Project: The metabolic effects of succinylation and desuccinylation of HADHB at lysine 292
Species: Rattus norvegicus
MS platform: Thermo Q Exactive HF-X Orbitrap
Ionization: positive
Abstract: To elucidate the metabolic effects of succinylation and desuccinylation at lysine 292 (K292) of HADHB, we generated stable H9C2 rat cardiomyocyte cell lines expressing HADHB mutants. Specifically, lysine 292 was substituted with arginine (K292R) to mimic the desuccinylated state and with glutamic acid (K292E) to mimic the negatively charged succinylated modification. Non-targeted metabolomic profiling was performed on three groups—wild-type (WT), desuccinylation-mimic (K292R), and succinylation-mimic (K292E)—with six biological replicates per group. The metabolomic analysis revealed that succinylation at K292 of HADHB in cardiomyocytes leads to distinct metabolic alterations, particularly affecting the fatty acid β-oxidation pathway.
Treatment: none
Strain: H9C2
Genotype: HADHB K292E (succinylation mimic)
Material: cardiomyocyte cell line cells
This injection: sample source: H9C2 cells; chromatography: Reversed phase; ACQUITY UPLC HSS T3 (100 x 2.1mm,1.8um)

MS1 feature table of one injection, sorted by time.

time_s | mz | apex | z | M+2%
6 | 284.2943 | 4.4e5 | - | -
6 | 185.0502 | 4.4e5 | - | -
6 | 196.0173 | 5.2e5 | - | -
7 | 308.2790 | 5.6e5 | - | -
7 | 94.5463 | 5.1e5 | - | -
7 | 199.0392 | 4.7e5 | - | -
8 | 122.5474 | 9.3e5 | - | -
9 | 224.0647 | 4.5e5 | - | -
9 | 420.3182 | 4.2e5 | - | -
9 | 144.1019 | 3.5e5 | - | -
9 | 223.1703 | 5.7e5 | - | -
9 | 161.1326 | 3.9e5 | - | -
10 | 88.5096 | 5.3e5 | - | -
10 | 252.0194 | 5.1e5 | - | -
10 | 205.1953 | 5.0e5 | - | -
10 | 101.0967 | 4.8e5 | - | -
11 | 82.0229 | 7.3e5 | - | -
11 | 213.9827 | 5.6e5 | - | -
11 | 172.0970 | 4.9e5 | - | -
11 | 137.5297 | 4.9e5 | - | -
11 | 144.0806 | 4.6e5 | - | -
11 | 140.1151 | 4.6e5 | - | -
11 | 394.1344 | 3.7e5 | - | -
12 | 89.0089 | 4.2e5 | - | -
12 | 85.0485 | 3.9e5 | - | -
12 | 239.1491 | 4.6e5 | - | -
12 | 111.5413 | 4.6e5 | - | -
12 | 110.1049 | 4.2e5 | - | -
12 | 188.0918 | 3.9e5 | - | -
13 | 224.0917 | 6.2e5 | - | -
13 | 188.1280 | 4.7e5 | - | -
14 | 132.5364 | 5.2e5 | - | -
14 | 129.9921 | 4.4e5 | - | -
15 | 97.1017 | 4.4e5 | - | -
15 | 196.9798 | 4.3e5 | - | -
15 | 199.0392 | 5.3e5 | - | -
15 | 163.1490 | 4.0e5 | - | -
16 | 84.0448 | 6.1e6 | - | -
16 | 215.9945 | 8.7e5 | - | -
16 | 125.5295 | 7.2e5 | - | -
